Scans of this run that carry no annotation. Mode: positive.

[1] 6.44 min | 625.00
'258.2218': 100
'270.2221': 87
'272.2381': 69
'266.1910': 64
'255.0909': 63
'254.1903': 55
'279.0940': 38
'84.9602': 38
'201.0473': 35
'349.1971': 32
'252.1756': 30
'395.2403': 29
'268.2065': 25
'240.1750': 24
'261.1087': 23
'351.2139': 22
'256.2060': 22
'304.1999': 21
'236.1445': 19
'91.0543': 18
'384.2901': 18
'259.2248': 18

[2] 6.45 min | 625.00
'258.2223': 100
'270.2223': 85
'266.1914': 60
'255.0909': 56
'254.1913': 50
'272.2379': 48
'395.2404': 36
'84.9600': 35
'279.0947': 35
'349.1986': 31
'201.0463': 29
'240.1755': 28
'252.1738': 27
'268.2054': 26
'256.2057': 23
'530.2683': 23
'384.2912': 22
'304.1993': 21
'351.2128': 20
'91.0551': 18
'261.1096': 18
'521.3298': 18

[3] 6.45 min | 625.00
'258.2220': 100
'270.2218': 79
'530.2659': 66
'266.1905': 51
'254.1911': 51
'395.2405': 43
'508.2835': 40
'428.3272': 39
'84.9604': 37
'349.1990': 37
'272.2375': 37
'201.0471': 34
'279.0941': 34
'252.1743': 33
'255.0911': 32
'268.2058': 31
'240.1756': 26
'256.2056': 22
'531.2704': 21
'304.2008': 21
'351.2142': 20
'91.0547': 18

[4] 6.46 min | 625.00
'530.2658': 100
'258.2221': 63
'508.2849': 63
'428.3275': 59
'270.2220': 56
'254.1906': 33
'266.1906': 32
'395.2416': 32
'531.2703': 29
'349.1983': 27
'303.2050': 26
'84.9599': 25
'201.0469': 23
'268.2063': 23
'279.0935': 23
'252.1754': 22
'272.2379': 21
'182.1178': 18
'509.2871': 17
'429.3301': 15
'351.2131': 15
'304.2014': 15

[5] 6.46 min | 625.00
'530.2659': 100
'428.3271': 60
'508.2847': 60
'258.2223': 33
'270.2219': 30
'531.2693': 28
'303.2048': 25
'254.1910': 20
'509.2875': 19
'182.1181': 19
'429.3302': 16
'395.2404': 15
'266.1910': 15
'349.1988': 14
'268.2062': 14
'84.9599': 12
'279.0948': 12
'201.0473': 11
'252.1752': 10
'272.2379': 10
'100.0399': 9
'304.2046': 9

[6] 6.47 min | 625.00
'530.2664': 100
'508.2845': 62
'428.3275': 59
'531.2696': 28
'303.2049': 22
'258.2225': 21
'270.2222': 19
'509.2873': 18
'182.1178': 17
'429.3304': 17
'254.1916': 14
'266.1908': 11
'100.0401': 9
'268.2060': 9
'532.2680': 9
'279.0940': 8
'448.1880': 8
'84.9601': 8
'349.1992': 8
'395.2407': 8
'272.2384': 7
'201.0473': 7

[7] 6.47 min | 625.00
'530.2658': 100
'508.2842': 63
'428.3271': 58
'531.2692': 30
'258.2219': 19
'270.2221': 19
'303.2042': 18
'509.2873': 18
'429.3301': 15
'182.1177': 14
'254.1903': 13
'266.1906': 10
'268.2061': 9
'448.1878': 8
'532.2663': 8
'84.9601': 8
'100.0400': 8
'272.2377': 7
'329.1370': 7
'349.1982': 7
'395.2401': 6
'279.0943': 6

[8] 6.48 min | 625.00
'530.2659': 100
'508.2838': 64
'428.3268': 57
'531.2696': 30
'329.1360': 25
'270.2218': 24
'258.2215': 23
'509.2871': 19
'303.2043': 18
'254.1903': 17
'429.3310': 16
'266.1905': 14
'182.1175': 14
'268.2059': 10
'272.2377': 9
'279.0944': 9
'84.9600': 8
'201.0472': 8
'532.2668': 8
'448.1880': 8
'234.1281': 7
'349.2000': 7

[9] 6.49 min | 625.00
'530.2661': 100
'329.1365': 88
'508.2843': 64
'428.3275': 58
'270.2219': 39
'258.2216': 34
'531.2700': 29
'254.1908': 28
'266.1905': 22
'509.2867': 18
'455.2254': 17
'268.2061': 17
'429.3304': 17
'303.2039': 16
'234.1284': 15
'272.2371': 15
'84.9600': 14
'330.1395': 14
'279.0944': 14
'201.0470': 13
'91.0550': 13
'395.2402': 13

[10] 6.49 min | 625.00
'329.1365': 100
'530.2654': 32
'270.2217': 28
'258.2218': 25
'455.2255': 25
'254.1910': 20
'508.2838': 20
'428.3271': 18
'330.1399': 17
'266.1904': 15
'272.2370': 13
'91.0545': 12
'234.1281': 12
'531.2701': 10
'84.9600': 10
'279.0948': 10
'268.2063': 10
'155.0851': 10
'395.2406': 10
'105.0337': 9
'128.0623': 9
'201.0469': 9

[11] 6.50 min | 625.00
'329.1363': 100
'455.2253': 27
'270.2221': 20
'258.2223': 18
'330.1398': 18
'254.1908': 13
'272.2376': 11
'266.1909': 11
'91.0550': 10
'530.2674': 9
'155.0858': 9
'105.0338': 9
'128.0627': 8
'395.2412': 8
'84.9600': 8
'234.1290': 7
'183.1169': 7
'152.0618': 7
'279.0941': 7
'115.0546': 6
'211.1128': 6
'201.0466': 6

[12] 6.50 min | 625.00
'329.1360': 100
'455.2251': 20
'330.1395': 18
'270.2214': 17
'258.2222': 15
'105.0339': 11
'254.1911': 10
'91.0547': 10
'272.2370': 10
'266.1906': 9
'289.1884': 9
'155.0856': 8
'313.1047': 8
'128.0625': 8
'183.1170': 7
'152.0620': 6
'84.9598': 6
'115.0544': 6
'395.2407': 6
'252.1751': 6
'141.0701': 6
'201.0469': 6

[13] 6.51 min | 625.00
'329.1365': 100
'330.1394': 17
'270.2216': 17
'258.2224': 13
'289.1890': 13
'455.2251': 13
'313.1047': 12
'105.0341': 11
'91.0547': 9
'272.2376': 9
'254.1907': 8
'266.1907': 8
'128.0622': 7
'155.0854': 7
'212.0718': 7
'84.9600': 6
'201.0471': 6
'252.1754': 6
'183.1172': 6
'115.0547': 6
'152.0622': 6
'279.0942': 5

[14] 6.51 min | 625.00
'329.1363': 100
'313.1052': 19
'330.1400': 18
'289.1894': 17
'270.2218': 17
'105.0338': 13
'258.2223': 12
'254.1915': 10
'91.0543': 10
'266.1905': 8
'272.2375': 8
'455.2262': 7
'128.0624': 7
'84.9597': 6
'155.0856': 6
'212.0712': 6
'201.0468': 6
'279.0937': 6
'115.0546': 5
'141.0703': 5
'183.1168': 5
'152.0621': 5

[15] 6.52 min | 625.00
'329.1363': 100
'313.1050': 27
'270.2220': 17
'330.1401': 17
'289.1887': 16
'105.0341': 14
'258.2222': 14
'254.1905': 11
'91.0546': 11
'266.1908': 10
'272.2380': 9
'280.2065': 8
'84.9598': 7
'541.1678': 7
'128.0623': 6
'279.0938': 6
'201.0469': 6
'212.0713': 6
'155.0854': 6
'173.0601': 5
'252.1760': 5
'183.1176': 5

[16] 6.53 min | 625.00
'329.1364': 100
'313.1053': 36
'270.2220': 22
'280.2062': 22
'258.2221': 18
'105.0341': 17
'330.1401': 17
'289.1891': 16
'254.1906': 13
'266.1912': 13
'91.0548': 12
'272.2376': 11
'541.1675': 10
'279.0942': 8
'84.9600': 8
'173.0600': 8
'201.0466': 8
'256.2065': 7
'128.0623': 6
'268.2067': 6
'461.1423': 6
'395.2411': 6

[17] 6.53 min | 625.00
'329.1364': 100
'280.2065': 60
'313.1052': 49
'270.2219': 32
'258.2219': 28
'105.0338': 21
'254.1910': 21
'266.1909': 18
'330.1399': 16
'541.1686': 16
'289.1895': 16
'272.2372': 16
'91.0548': 15
'281.2104': 13
'84.9605': 13
'461.1415': 12
'279.0936': 12
'256.2047': 11
'268.2067': 11
'201.0468': 11
'173.0600': 10
'265.1074': 10

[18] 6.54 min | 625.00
'280.2062': 100
'329.1364': 68
'313.1054': 44
'270.2216': 40
'258.2219': 36
'461.1416': 25
'254.1909': 24
'272.2370': 23
'266.1917': 23
'281.2090': 21
'105.0339': 19
'541.1682': 18
'336.2537': 17
'84.9602': 17
'265.1075': 16
'279.0934': 16
'252.1757': 16
'201.0475': 15
'268.2065': 15
'256.2054': 14
'91.0548': 14
'330.1402': 12

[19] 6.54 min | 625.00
'280.2068': 100
'336.2533': 54
'270.2221': 41
'461.1421': 39
'258.2224': 36
'329.1370': 30
'254.1911': 26
'313.1050': 25
'272.2372': 24
'290.2110': 24
'265.1076': 23
'266.1905': 20
'281.2096': 19
'268.2063': 18
'84.9598': 17
'252.1749': 16
'207.0659': 16
'279.0937': 16
'201.0472': 15
'541.1691': 14
'256.2056': 14
'337.2554': 12

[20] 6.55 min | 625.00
'336.2534': 100
'280.2063': 68
'461.1417': 50
'290.2115': 42
'270.2217': 38
'258.2217': 29
'265.1078': 27
'272.2376': 25
'254.1902': 25
'268.2064': 22
'337.2566': 22
'252.1752': 19
'266.1908': 19
'84.9602': 18
'207.0656': 15
'201.0473': 15
'279.0939': 15
'373.2191': 13
'281.2089': 13
'349.1993': 12
'532.2164': 12
'329.1354': 11

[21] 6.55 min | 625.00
'336.2537': 100
'461.1417': 43
'290.2120': 42
'280.2063': 31
'270.2221': 29
'265.1076': 23
'337.2562': 22
'258.2220': 21
'272.2381': 21
'268.2059': 19
'254.1904': 18
'266.1905': 18
'84.9599': 16
'373.2188': 15
'252.1757': 14
'201.0475': 13
'279.0937': 13
'207.0653': 11
'532.2164': 11
'349.1985': 11
'541.1693': 9
'284.2381': 9

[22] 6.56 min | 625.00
'336.2538': 100
'461.1420': 48
'290.2113': 40
'270.2221': 36
'258.2221': 28
'268.2069': 27
'265.1072': 26
'266.1911': 25
'280.2062': 25
'272.2373': 25
'373.2196': 24
'254.1911': 21
'337.2563': 21
'317.2205': 21
'84.9600': 20
'279.0945': 17
'201.0467': 16
'252.1753': 15
'541.1698': 14
'207.0666': 14
'349.1984': 13
'284.2389': 12

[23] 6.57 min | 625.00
'336.2537': 100
'461.1428': 74
'270.2219': 57
'266.1904': 49
'268.2065': 48
'317.2198': 45
'373.2199': 45
'272.2371': 44
'258.2226': 42
'290.2115': 38
'265.1074': 38
'84.9601': 34
'254.1908': 32
'279.0937': 31
'280.2066': 28
'201.0477': 26
'541.1689': 25
'349.1991': 23
'207.0661': 23
'252.1762': 21
'284.2375': 20
'337.2571': 19

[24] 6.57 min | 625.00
'270.2220': 100
'461.1423': 99
'373.2192': 88
'266.1909': 86
'336.2531': 78
'272.2382': 77
'258.2219': 74
'317.2202': 72
'268.2062': 70
'279.0940': 58
'254.1906': 58
'84.9602': 58
'265.1078': 56
'201.0470': 53
'284.2378': 44
'349.1991': 43
'282.2219': 41
'280.2066': 39
'541.1691': 37
'252.1745': 34
'196.1332': 33
'207.0659': 31

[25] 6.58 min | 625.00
'461.1420': 100
'373.2191': 89
'270.2216': 88
'266.1905': 79
'282.2222': 75
'272.2372': 73
'258.2219': 64
'268.2058': 60
'254.1906': 56
'265.1080': 54
'84.9602': 49
'317.2193': 49
'427.2664': 48
'279.0944': 43
'201.0469': 41
'284.2375': 41
'349.1982': 38
'207.0657': 34
'395.2414': 33
'280.2061': 32
'252.1751': 27
'336.2524': 26

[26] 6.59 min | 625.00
'282.2224': 100
'461.1424': 53
'373.2198': 44
'427.2671': 40
'270.2222': 33
'266.1908': 27
'272.2378': 27
'416.3161': 26
'265.1084': 26
'258.2223': 24
'254.1909': 22
'283.2259': 21
'268.2062': 19
'84.9600': 18
'284.2373': 18
'279.0943': 16
'201.0471': 14
'349.2000': 14
'207.0663': 13
'280.2062': 13
'252.1760': 12
'395.2403': 11

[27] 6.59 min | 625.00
'282.2225': 100
'461.1420': 42
'373.2195': 33
'427.2670': 26
'270.2218': 23
'265.1076': 21
'272.2379': 20
'283.2258': 20
'266.1907': 18
'416.3157': 18
'258.2225': 17
'254.1911': 16
'268.2065': 16
'84.9598': 13
'284.2363': 12
'279.0946': 12
'201.0471': 11
'207.0663': 11
'252.1749': 11
'349.2020': 10
'280.2052': 9
'462.1456': 9

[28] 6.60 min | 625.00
'282.2225': 100
'461.1424': 44
'373.2195': 35
'270.2221': 24
'272.2376': 21
'265.1073': 21
'283.2253': 21
'266.1907': 20
'427.2671': 19
'252.1750': 16
'258.2217': 16
'268.2064': 16
'416.3155': 15
'254.1905': 15
'84.9605': 14
'279.0945': 12
'236.1442': 12
'201.0467': 12
'284.2360': 11
'207.0655': 10
'280.2063': 9
'455.2611': 9

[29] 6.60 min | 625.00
'282.2224': 100
'461.1419': 52
'373.2192': 44
'272.2379': 36
'270.2220': 32
'252.1752': 32
'236.1440': 27
'265.1077': 26
'266.1908': 26
'258.2222': 22
'268.2061': 22
'254.1916': 18
'283.2254': 18
'279.0936': 18
'84.9599': 17
'201.0466': 17
'427.2676': 15
'200.2020': 15
'284.2371': 14
'207.0657': 13
'455.2623': 13
'280.2061': 13

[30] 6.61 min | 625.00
'282.2227': 100
'373.2201': 78
'272.2380': 73
'461.1428': 72
'236.1441': 69
'252.1752': 59
'270.2221': 55
'266.1905': 42
'265.1081': 38
'268.2065': 38
'258.2219': 34
'84.9602': 32
'254.1911': 31
'201.0470': 30
'279.0943': 29
'284.2373': 27
'200.2017': 25
'395.2413': 24
'283.2251': 20
'280.2060': 18
'207.0665': 17
'397.1842': 17

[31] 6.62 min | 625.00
'272.2375': 100
'236.1441': 95
'373.2197': 93
'270.2221': 72
'461.1418': 72
'252.1751': 70
'266.1911': 68
'282.2221': 68
'268.2059': 48
'258.2223': 46
'395.2400': 40
'201.0471': 40
'254.1913': 40
'284.2374': 40
'84.9596': 40
'222.1487': 38
'279.0939': 37
'265.1080': 36
'280.2066': 24
'237.1476': 24
'349.1990': 23
'200.2012': 20

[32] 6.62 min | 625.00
'272.2375': 100
'236.1439': 91
'373.2191': 81
'266.1910': 76
'270.2216': 70
'222.1479': 51
'461.1428': 50
'252.1750': 50
'254.1911': 46
'258.2228': 46
'395.2406': 45
'84.9601': 44
'282.2226': 43
'284.2376': 42
'279.0938': 40
'268.2064': 40
'201.0465': 35
'265.1082': 28
'280.2062': 27
'237.1481': 21
'349.1976': 21
'207.0654': 18

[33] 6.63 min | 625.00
'266.1908': 100
'272.2374': 98
'236.1436': 74
'270.2214': 72
'373.2191': 72
'222.1481': 52
'84.9598': 50
'461.1411': 48
'268.2066': 47
'254.1902': 45
'395.2400': 44
'252.1750': 43
'284.2368': 43
'258.2221': 41
'201.0462': 41
'279.0935': 37
'349.1972': 30
'455.2605': 29
'282.2210': 28
'256.2072': 23
'265.1076': 23
'280.2055': 23

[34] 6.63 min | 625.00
'266.1908': 100
'272.2371': 81
'270.2220': 68
'373.2189': 58
'236.1434': 48
'258.2221': 46
'284.2374': 46
'84.9599': 44
'254.1904': 43
'268.2054': 43
'395.2395': 40
'201.0466': 40
'461.1424': 38
'279.0938': 37
'252.1744': 37
'222.1480': 35
'349.1979': 33
'455.2621': 30
'282.2216': 26
'159.0808': 26
'329.1366': 25
'280.2075': 22

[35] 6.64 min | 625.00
'266.1913': 100
'272.2375': 86
'270.2221': 63
'268.2064': 57
'329.1363': 55
'284.2379': 48
'159.0809': 47
'373.2198': 47
'254.1908': 46
'84.9598': 44
'201.0465': 43
'461.1429': 43
'258.2225': 42
'279.0935': 40
'236.1437': 37
'395.2408': 37
'252.1741': 35
'313.1804': 34
'349.1984': 31
'282.2229': 30
'455.2620': 28
'447.2920': 26

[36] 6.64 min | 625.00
'329.1366': 100
'266.1909': 96
'272.2375': 84
'159.0805': 75
'270.2217': 74
'268.2062': 68
'284.2387': 58
'84.9600': 55
'313.1809': 54
'461.1420': 51
'258.2223': 48
'201.0472': 48
'254.1910': 42
'279.0947': 42
'252.1739': 40
'373.2201': 38
'349.1984': 33
'447.2939': 33
'395.2407': 32
'236.1434': 30
'265.1080': 28
'303.1691': 28

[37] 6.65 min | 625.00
'329.1362': 100
'303.1685': 68
'272.2375': 68
'266.1915': 67
'268.2059': 64
'159.0806': 58
'270.2214': 54
'284.2380': 50
'461.1422': 46
'201.0467': 43
'313.1806': 42
'84.9600': 41
'279.0934': 38
'258.2218': 36
'254.1904': 33
'252.1749': 31
'447.2916': 28
'349.1981': 25
'265.1080': 25
'282.2219': 24
'91.0548': 23
'395.2401': 23

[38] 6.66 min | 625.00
'303.1682': 100
'329.1364': 56
'272.2372': 44
'268.2061': 38
'266.1912': 32
'270.2218': 32
'284.2382': 30
'461.1416': 25
'279.0934': 23
'159.0799': 23
'84.9599': 23
'201.0473': 22
'447.2917': 21
'258.2225': 20
'313.1791': 18
'254.1903': 18
'304.1722': 17
'349.1987': 15
'309.1316': 14
'252.1749': 13
'280.2060': 13
'265.1076': 12

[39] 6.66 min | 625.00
'303.1681': 100
'272.2372': 29
'329.1362': 21
'268.2063': 20
'270.2215': 17
'284.2383': 17
'304.1711': 17
'266.1907': 16
'84.9600': 14
'447.2917': 13
'254.1901': 12
'279.0930': 12
'201.0470': 12
'461.1400': 10
'258.2213': 9
'349.1980': 8
'397.1833': 8
'282.2227': 7
'280.2061': 7
'309.1315': 7
'91.0545': 7
'159.0805': 7

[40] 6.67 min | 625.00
'303.1682': 100
'272.2375': 27
'304.1718': 16
'268.2059': 15
'447.2922': 14
'270.2221': 14
'284.2381': 12
'266.1910': 12
'254.1905': 11
'329.1374': 10
'84.9599': 10
'201.0468': 9
'397.1841': 8
'279.0934': 8
'258.2217': 7
'349.1976': 6
'280.2062': 6
'282.2217': 5
'461.1422': 5
'273.2413': 5
'157.1022': 4
'256.2057': 4

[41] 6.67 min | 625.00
'303.1682': 100
'272.2378': 35
'447.2924': 19
'304.1715': 16
'270.2219': 14
'254.1906': 13
'268.2061': 13
'284.2384': 13
'266.1911': 11
'84.9597': 9
'397.1837': 9
'279.0939': 9
'201.0470': 8
'282.2220': 7
'375.3013': 7
'258.2218': 7
'273.2403': 7
'349.1982': 6
'240.2324': 6
'280.2055': 6
'329.1377': 5
'448.2969': 4

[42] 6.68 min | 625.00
'303.1683': 100
'272.2376': 49
'447.2924': 34
'270.2216': 19
'254.1910': 18
'284.2378': 17
'268.2056': 16
'266.1908': 15
'304.1716': 15
'375.3010': 15
'282.2215': 15
'84.9597': 13
'279.0946': 12
'201.0467': 11
'240.2330': 10
'397.1849': 10
'280.2060': 10
'273.2412': 9
'258.2220': 9
'349.1986': 9
'333.2052': 8
'448.2955': 6

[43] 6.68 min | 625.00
'303.1683': 100
'272.2374': 84
'447.2932': 66
'282.2224': 51
'270.2222': 32
'375.3014': 32
'284.2377': 29
'254.1906': 26
'268.2064': 24
'84.9599': 23
'266.1901': 22
'279.0937': 22
'333.2045': 21
'201.0471': 20
'280.2066': 18
'273.2404': 16
'397.1844': 16
'248.1438': 16
'304.1731': 15
'258.2221': 15
'448.2970': 14
'349.1985': 14

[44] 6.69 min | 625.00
'447.2932': 100
'272.2379': 91
'282.2223': 85
'303.1680': 58
'284.2377': 38
'270.2218': 37
'375.3006': 33
'248.1448': 33
'268.2071': 32
'84.9601': 28
'201.0471': 28
'254.1903': 28
'266.1910': 26
'576.3087': 25
'333.2043': 25
'279.0938': 25
'456.3589': 22
'448.2973': 22
'280.2059': 21
'258.2223': 20
'283.2265': 19
'273.2417': 18

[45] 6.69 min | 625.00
'447.2928': 100
'282.2218': 68
'272.2376': 66
'284.2372': 34
'248.1436': 31
'266.1904': 28
'84.9603': 27
'279.0939': 27
'270.2214': 26
'201.0471': 26
'254.1904': 23
'268.2063': 23
'448.2960': 21
'576.3055': 19
'303.1665': 19
'333.2033': 17
'280.2068': 17
'375.3009': 16
'456.3578': 15
'258.2220': 15
'349.1986': 15
'283.2250': 13

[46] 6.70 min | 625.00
'447.2930': 100
'272.2378': 52
'282.2221': 48
'284.2373': 30
'248.1441': 28
'270.2220': 25
'84.9601': 22
'266.1904': 22
'254.1908': 22
'448.2966': 22
'279.0946': 20
'201.0465': 20
'268.2062': 17
'349.1981': 15
'258.2220': 13
'280.2062': 13
'576.3074': 12
'604.2947': 11
'333.2033': 11
'353.2294': 11
'456.3588': 10
'252.1755': 10

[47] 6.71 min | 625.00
'447.2934': 100
'272.2381': 43
'284.2377': 28
'282.2220': 27
'448.2973': 22
'248.1445': 21
'84.9603': 21
'279.0950': 21
'266.1909': 20
'270.2219': 20
'254.1916': 19
'201.0477': 18
'268.2062': 15
'280.2059': 12
'258.2219': 11
'351.2133': 11
'349.1978': 11
'353.2315': 10
'91.0546': 10
'604.2949': 10
'333.2051': 9
'407.1129': 9

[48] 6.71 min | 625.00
'447.2934': 100
'272.2377': 39
'284.2378': 26
'407.1116': 23
'266.1908': 19
'448.2961': 19
'270.2223': 18
'279.0947': 18
'84.9601': 17
'282.2225': 17
'201.0469': 16
'254.1912': 15
'248.1448': 15
'268.2066': 15
'351.2140': 10
'280.2066': 10
'258.2226': 10
'349.1971': 9
'91.0546': 8
'395.2403': 8
'333.2046': 8
'105.0706': 8

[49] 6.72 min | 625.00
'447.2932': 100
'407.1118': 45
'272.2379': 35
'284.2373': 24
'448.2956': 21
'266.1901': 18
'84.9602': 17
'268.2059': 17
'279.0934': 16
'270.2222': 16
'201.0473': 16
'333.2041': 13
'254.1913': 11
'494.2740': 10
'248.1438': 10
'282.2217': 10
'349.1982': 10
'280.2067': 9
'395.2415': 9
'258.2225': 9
'351.2132': 9
'91.0545': 8

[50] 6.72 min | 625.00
'447.2931': 100
'407.1110': 57
'272.2378': 32
'448.2960': 23
'284.2371': 20
'268.2068': 19
'266.1904': 19
'270.2217': 15
'84.9600': 14
'279.0941': 14
'201.0470': 13
'401.0952': 11
'248.1438': 11
'254.1913': 10
'333.2035': 10
'325.0329': 10
'395.2404': 9
'349.1982': 9
'282.2224': 9
'408.1142': 8
'280.2059': 8
'494.2733': 8

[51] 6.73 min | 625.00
'447.2931': 100
'407.1114': 57
'272.2376': 29
'287.1731': 23
'284.2377': 22
'268.2061': 21
'266.1912': 21
'448.2963': 19
'201.0476': 15
'84.9600': 13
'270.2217': 13
'248.1435': 13
'374.3536': 12
'279.0938': 12
'331.2363': 11
'401.0948': 10
'325.0334': 10
'333.2053': 9
'280.2068': 9
'349.1976': 8
'408.1149': 8
'254.1906': 8

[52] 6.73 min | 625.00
'287.1740': 100
'447.2929': 89
'407.1115': 41
'374.3529': 32
'272.2376': 28
'331.2354': 27
'266.1904': 22
'284.2376': 21
'268.2064': 20
'448.2960': 18
'288.1769': 18
'248.1441': 13
'279.0944': 13
'201.0469': 13
'84.9600': 12
'270.2218': 12
'576.3080': 10
'286.2531': 10
'210.1497': 9
'280.2068': 9
'456.3586': 9
'554.3265': 8

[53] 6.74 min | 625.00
'287.1735': 100
'447.2931': 27
'374.3531': 18
'288.1768': 18
'331.2358': 16
'272.2379': 10
'407.1111': 9
'284.2372': 7
'268.2057': 7
'266.1902': 7
'448.2961': 6
'101.0351': 5
'576.3080': 5
'456.3587': 5
'210.1490': 5
'375.3571': 4
'554.3246': 4
'270.2219': 4
'84.9599': 4
'183.1129': 4
'248.1439': 4
'286.2526': 4

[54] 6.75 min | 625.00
'287.1739': 100
'288.1769': 18
'447.2932': 12
'331.2361': 10
'374.3531': 9
'101.0351': 5
'272.2379': 5
'287.3454': 4
'183.1133': 4
'266.1912': 3
'268.2066': 3
'284.2377': 3
'265.1911': 3
'576.3083': 3
'448.2968': 2
'210.1493': 2
'456.3587': 2
'554.3251': 2
'375.3566': 2
'407.1121': 2
'205.0955': 2

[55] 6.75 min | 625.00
'287.1738': 100
'288.1750': 12
'447.2929': 10
'101.0350': 8
'331.2362': 8
'374.3531': 6
'183.1134': 5
'265.1912': 4
'272.2379': 4
'266.1913': 3
'284.2377': 3
'268.2062': 2
'205.0945': 2
'289.1791': 2
'448.2966': 2
'576.3080': 2

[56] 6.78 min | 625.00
'287.1737': 100
'288.1769': 17
'511.1582': 11
'447.2926': 8
'272.2378': 6
'284.2378': 5
'101.0349': 5
'265.1078': 4
'183.1133': 4
'329.1369': 4
'289.1850': 4
'287.3453': 4
'266.1915': 3
'248.1439': 3
'84.9602': 3
'265.1919': 3
'512.1610': 3
'254.1909': 3
'268.2071': 2
'201.0476': 2
'279.0940': 2
'149.0238': 2

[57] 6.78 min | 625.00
'287.1734': 100
'511.1580': 47
'265.1075': 17
'288.1768': 16
'272.2374': 16
'447.2921': 15
'329.1366': 13
'284.2371': 12
'512.1606': 11
'149.0239': 8
'266.1921': 7
'248.1438': 6
'207.0661': 6
'84.9601': 6
'254.1909': 6
'201.0471': 6
'268.2049': 5
'279.0939': 5
'289.1854': 5
'101.0349': 4
'183.1132': 4
'270.2219': 4

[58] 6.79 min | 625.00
'511.1580': 100
'287.1738': 58
'265.1080': 34
'272.2382': 27
'329.1363': 27
'512.1620': 24
'447.2928': 20
'284.2381': 19
'149.0240': 16
'207.0656': 12
'84.9601': 12
'266.1913': 10
'288.1778': 10
'201.0471': 9
'279.0944': 9
'248.1438': 8
'254.1906': 8
'268.2064': 8
'280.2063': 7
'166.1231': 7
'544.2827': 7
'270.2226': 6

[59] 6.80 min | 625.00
'511.1576': 100
'265.1072': 35
'329.1363': 29
'272.2376': 28
'512.1615': 25
'287.1738': 20
'284.2376': 19
'149.0234': 16
'447.2922': 15
'207.0652': 12
'544.2814': 12
'266.1905': 11
'84.9600': 10
'522.2998': 10
'279.0943': 10
'201.0471': 8
'207.0324': 8
'254.1903': 8
'268.2071': 8
'280.2063': 7
'442.3425': 7
'166.1227': 7

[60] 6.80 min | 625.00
'511.1579': 100
'329.1367': 40
'265.1076': 34
'272.2377': 33
'284.2381': 25
'512.1608': 24
'544.2820': 22
'149.0237': 18
'266.1917': 15
'522.2996': 15
'207.0659': 15
'447.2929': 13
'84.9603': 13
'442.3423': 13
'207.0322': 12
'279.0941': 12
'201.0464': 10
'268.2058': 10
'287.1741': 10
'254.1901': 10
'280.2065': 9
'313.1048': 8

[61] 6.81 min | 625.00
'511.1588': 100
'329.1367': 50
'272.2378': 44
'284.2380': 34
'265.1083': 34
'544.2819': 27
'512.1617': 24
'522.3005': 22
'84.9602': 19
'266.1905': 18
'279.0938': 17
'149.0238': 17
'207.0652': 15
'201.0473': 15
'442.3425': 15
'207.0321': 14
'254.1912': 13
'280.2066': 13
'268.2061': 12
'447.2921': 12
'282.2217': 11
'270.2221': 10

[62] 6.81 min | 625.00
'511.1589': 100
'329.1366': 51
'272.2378': 51
'284.2376': 39
'265.1077': 31
'512.1620': 23
'544.2825': 21
'207.0662': 21
'279.0944': 20
'266.1909': 19
'84.9599': 19
'149.0241': 18
'522.3004': 17
'268.2072': 17
'201.0466': 16
'280.2071': 16
'254.1907': 16
'207.0327': 14
'349.1978': 14
'256.2070': 13
'282.2220': 13
'447.2928': 12

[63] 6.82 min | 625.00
'511.1585': 100
'272.2374': 43
'329.1367': 42
'284.2378': 38
'265.1078': 31
'512.1623': 25
'207.0658': 21
'84.9603': 19
'279.0940': 18
'266.1920': 18
'201.0466': 17
'149.0237': 17
'268.2070': 15
'280.2062': 14
'254.1909': 14
'349.1969': 14
'256.2069': 12
'207.0325': 12
'282.2220': 11
'544.2822': 11
'325.1268': 11
'491.3188': 10

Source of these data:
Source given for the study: cover crops
Sample: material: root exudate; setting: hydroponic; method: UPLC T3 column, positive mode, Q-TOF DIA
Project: CoverCrop RootExudates LCMS/MS DIA
Accession: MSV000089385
